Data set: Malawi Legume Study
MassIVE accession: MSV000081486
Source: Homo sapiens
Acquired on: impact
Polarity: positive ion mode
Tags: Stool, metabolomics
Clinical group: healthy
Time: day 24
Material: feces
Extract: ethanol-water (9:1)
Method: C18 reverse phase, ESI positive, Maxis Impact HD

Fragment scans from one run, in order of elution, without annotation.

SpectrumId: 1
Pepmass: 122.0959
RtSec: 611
moz: [122.0956, 80.9378]
y: [1000, 88]

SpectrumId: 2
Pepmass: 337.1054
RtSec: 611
moz: [337.1037, 335.2270, 335.1778, 335.1389, 301.0609, 279.1200, 277.1792, 251.0964, 239.9572, 169.0332]
y: [1000, 70, 55, 29, 30, 37, 30, 31, 31, 108]

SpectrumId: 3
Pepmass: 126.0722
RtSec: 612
moz: [126.0692, 124.1026, 124.0861, 109.0746, 84.0441]
y: [1000, 120, 210, 52, 80]

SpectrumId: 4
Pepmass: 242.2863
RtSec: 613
moz: [242.2869, 223.1359, 199.9891, 195.9716, 191.9978, 147.0753, 107.9657, 106.9552, 97.0811, 87.9764]
y: [1000, 64, 106, 89, 67, 55, 126, 67, 67, 102]

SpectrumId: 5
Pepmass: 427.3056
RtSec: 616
moz: [425.2787, 425.2161, 423.9254, 258.9974, 226.9558, 204.9962, 170.9706, 158.9627, 117.0906, 90.9787]
y: [152, 233, 138, 148, 1000, 133, 176, 148, 195, 552]

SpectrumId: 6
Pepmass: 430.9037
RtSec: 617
moz: [429.2805, 428.3163, 428.2930, 428.2361, 298.2030, 226.9519, 184.0051, 162.9962, 158.9655, 90.9765]
y: [332, 99, 119, 78, 67, 1000, 62, 85, 175, 289]

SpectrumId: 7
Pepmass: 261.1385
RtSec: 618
moz: [202.1392, 189.0981, 175.0632, 173.9802, 161.0777, 151.0931, 133.0100, 126.0270, 90.9774, 87.9759]
y: [393, 508, 557, 442, 426, 475, 508, 1000, 574, 606]

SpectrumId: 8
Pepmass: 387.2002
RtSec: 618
moz: [387.1990, 385.2898, 385.2530, 385.1847, 258.0139, 233.0305, 216.9193, 191.0130, 169.0343, 123.0410]
y: [1000, 153, 260, 178, 91, 71, 126, 183, 112, 75]

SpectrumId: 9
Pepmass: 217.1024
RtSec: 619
moz: [217.1048, 194.9566, 175.1243, 175.0953, 174.1026, 174.0688, 158.0750, 148.0129, 90.9767, 80.9457]
y: [1000, 53, 27, 48, 27, 35, 26, 32, 111, 62]

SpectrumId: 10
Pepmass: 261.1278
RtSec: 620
moz: [261.1268, 259.2938, 218.1406, 192.9026, 151.0769, 126.0330, 126.0171, 125.9675, 123.0941, 90.9776]
y: [1000, 97, 59, 57, 64, 64, 49, 72, 62, 131]

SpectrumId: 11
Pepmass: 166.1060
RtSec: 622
moz: [151.0151, 149.0729, 148.0874, 125.1114, 125.0897, 125.0733, 124.0869, 123.0919, 84.0443, 82.0296]
y: [26, 45, 39, 26, 129, 87, 1000, 54, 29, 32]

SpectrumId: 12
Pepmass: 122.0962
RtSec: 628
moz: [122.0949, 120.0802]
y: [1000, 135]

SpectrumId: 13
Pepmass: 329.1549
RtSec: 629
moz: [329.1571, 253.1058, 228.1747, 197.0777, 190.9968, 159.9407, 151.0779, 137.0623, 123.1194, 90.9750]
y: [1000, 72, 74, 86, 64, 72, 72, 91, 62, 203]

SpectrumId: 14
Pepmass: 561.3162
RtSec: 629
moz: [559.5182, 559.3804, 559.3293, 559.2743, 515.3372, 295.8901]
y: [1000, 93, 12, 11, 12, 10]

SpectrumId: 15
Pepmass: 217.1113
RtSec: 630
moz: [215.1412, 200.1495, 200.1090, 177.1109, 176.1003, 157.0292, 147.0872, 133.0719, 90.9756, 80.9474]
y: [206, 262, 196, 178, 318, 299, 252, 299, 1000, 907]
